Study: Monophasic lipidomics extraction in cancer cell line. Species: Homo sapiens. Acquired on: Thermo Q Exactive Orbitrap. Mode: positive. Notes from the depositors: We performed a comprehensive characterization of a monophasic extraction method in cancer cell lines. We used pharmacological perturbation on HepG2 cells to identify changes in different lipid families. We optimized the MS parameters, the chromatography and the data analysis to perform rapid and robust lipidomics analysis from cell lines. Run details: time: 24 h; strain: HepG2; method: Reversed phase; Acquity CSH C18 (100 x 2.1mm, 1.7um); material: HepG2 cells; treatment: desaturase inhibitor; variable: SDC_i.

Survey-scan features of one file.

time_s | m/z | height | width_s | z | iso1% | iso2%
875 | 895.8503 | 8.6e5 | 13 | - | - | -
875 | 851.1354 | 6.2e5 | 7 | - | - | -
875 | 604.4634 | 4.1e5 | 6 | - | - | -
876 | 902.7417 | 4.3e6 | 8 | 1 | 68 | -
876 | 902.6960 | 2.0e6 | 8 | - | - | -
876 | 877.9446 | 1.9e6 | 7 | - | - | -
876 | 902.9619 | 1.1e6 | 9 | - | - | -
876 | 903.5419 | 9.8e5 | 7 | - | - | -
876 | 903.1162 | 8.3e5 | 8 | - | - | -
876 | 847.7574 | 6.5e5 | 7 | - | - | -
877 | 886.7926 | 8.3e5 | 8 | - | - | -
877 | 852.4538 | 6.5e5 | 7 | - | - | -
877 | 879.5020 | 5.7e5 | 5 | - | - | -
877 | 835.7593 | 5.7e5 | 7 | - | - | -
877 | 877.1143 | 1.4e6 | 5 | - | - | -
878 | 770.6815 | 2.7e6 | 4 | 1 | 52 | -
878 | 549.4882 | 1.1e6 | 9 | 1 | 54 | -
878 | 904.5418 | 3.7e5 | 5 | - | - | -
879 | 855.7422 | 5.6e6 | 12 | 1 | 80 | 25
879 | 871.7152 | 1.3e6 | 9 | 1 | 77 | 45
879 | 482.4052 | 3.0e5 | 2 | - | - | -
879 | 579.5360 | 2.0e6 | 3 | 1 | 48 | -
879 | 605.5482 | 1.8e6 | 9 | 1 | 29 | -
879 | 1012.9256 | 1.5e6 | 7 | 1 | 74 | 28
879 | 924.7472 | 1.5e6 | 5 | 1 | 34 | -
879 | 575.5036 | 1.0e6 | 8 | 1 | 41 | -
879 | 899.7347 | 1.0e6 | 7 | - | - | -
879 | 1001.7131 | 9.5e5 | 5 | - | - | -
879 | 992.8627 | 7.9e5 | 9 | 1 | 68 | -
879 | 984.8959 | 6.5e5 | 4 | 1 | 90 | -
879 | 577.4475 | 5.9e5 | 7 | - | - | -
879 | 975.6989 | 5.2e5 | 4 | 1 | 33 | -
879 | 629.5507 | 4.5e5 | 5 | - | - | -
879 | 751.5624 | 4.1e5 | 4 | - | - | -
880 | 998.9104 | 5.0e6 | 7 | 1 | 65 | -
880 | 966.8479 | 1.4e6 | 12 | 1 | 79 | -
880 | 989.9229 | 5.1e5 | 8 | - | - | -
880 | 924.8778 | 4.8e5 | 5 | - | - | -
880 | 1030.8799 | 4.8e5 | 5 | 1 | 101 | -
880 | 989.9917 | 3.1e5 | 4 | 1 | 72 | -
880 | 601.5195 | 3.0e5 | 3 | - | - | -
881 | 949.8909 | 3.7e6 | 13 | - | - | -
881 | 914.8861 | 1.3e6 | 4 | 1 | 55 | -
881 | 1027.7306 | 6.4e5 | 5 | 1 | 78 | -
881 | 1001.9950 | 5.4e5 | 3 | - | - | -
881 | 901.8781 | 3.5e5 | 9 | - | - | -
881 | 764.5733 | 2.9e5 | 5 | - | - | -
881 | 409.3830 | 2.6e5 | 4 | - | - | -
881 | 424.3635 | 2.3e5 | 4 | - | - | -
881 | 249.2535 | 2.3e5 | 6 | - | - | -
882 | 366.2640 | 1.3e6 | 6 | 1 | 24 | -
882 | 478.3895 | 1.2e6 | 6 | 1 | 35 | -
882 | 1002.7198 | 5.4e5 | 5 | - | - | -
882 | 263.2692 | 4.3e5 | 6 | - | - | -
882 | 380.2795 | 3.5e5 | 7 | - | - | -
882 | 846.7535 | 3.2e5 | 7 | - | - | -
882 | 566.5228 | 3.0e5 | 8 | - | - | -
883 | 908.8630 | 3.0e6 | 6 | 1 | 70 | 17
883 | 888.8723 | 1.0e6 | 7 | 1 | 61 | -
883 | 874.8609 | 4.7e5 | 4 | - | - | -
883 | 975.9777 | 4.4e5 | 4 | 1 | 66 | -
883 | 863.8606 | 2.8e5 | 4 | - | - | -
884 | 843.7428 | 1.4e6 | 5 | 1 | 57 | 17
884 | 1023.9169 | 3.6e5 | 7 | - | - | -
884 | 865.8766 | 3.3e5 | 8 | - | - | -
884 | 1022.9084 | 3.2e5 | 5 | - | - | -
884 | 975.7817 | 2.6e5 | 9 | - | - | -
884 | 700.6274 | 2.5e5 | 7 | 1 | 71 | -
885 | 921.7883 | 5.3e6 | 7 | 1 | 69 | 16
885 | 911.7462 | 1.8e6 | 6 | 1 | 52 | 31
885 | 591.5352 | 1.7e6 | 7 | 1 | 36 | 12
885 | 869.8294 | 1.2e6 | 4 | 1 | 60 | -
885 | 565.5195 | 8.5e5 | 8 | - | - | -
885 | 808.7749 | 7.4e5 | 5 | - | - | -
885 | 834.7927 | 7.3e5 | 7 | 1 | 77 | -
885 | 617.5507 | 5.7e5 | 5 | 1 | 49 | -
885 | 937.7608 | 5.0e5 | 7 | 1 | 61 | 33
885 | 822.7133 | 4.7e5 | 4 | 1 | 59 | -
885 | 820.7413 | 3.7e5 | 9 | - | - | -
885 | 873.7930 | 2.7e5 | 7 | - | - | -
885 | 381.3513 | 2.2e5 | 4 | - | - | -
886 | 386.3781 | 5.2e6 | 5 | 1 | 33 | -
886 | 391.2842 | 3.9e6 | 11 | 1 | 27 | -
886 | 651.6081 | 1.9e6 | 5 | 1 | 41 | 11
886 | 287.2733 | 1.1e6 | 4 | 1 | 20 | -
886 | 257.2264 | 8.4e5 | 4 | - | - | -
886 | 259.2421 | 7.5e5 | 4 | 1 | 19 | -
886 | 243.2108 | 7.1e5 | 4 | - | - | -
886 | 273.2578 | 5.9e5 | 4 | - | - | -
886 | 301.2890 | 5.5e5 | 4 | - | - | -
886 | 737.6953 | 5.4e5 | 4 | 1 | 64 | -
886 | 313.2893 | 5.1e5 | 4 | - | - | -
886 | 367.3365 | 4.7e5 | 7 | 1 | 29 | -
886 | 429.4092 | 3.5e5 | 4 | - | - | -
886 | 663.4544 | 3.1e5 | 10 | 1 | 59 | -
886 | 410.3787 | 3.0e5 | 4 | - | - | -
886 | 563.5039 | 2.9e5 | 4 | - | - | -
886 | 285.2579 | 2.8e5 | 5 | - | - | -
886 | 271.2419 | 2.7e5 | 4 | - | - | -
886 | 891.5266 | 2.6e5 | 6 | - | - | -
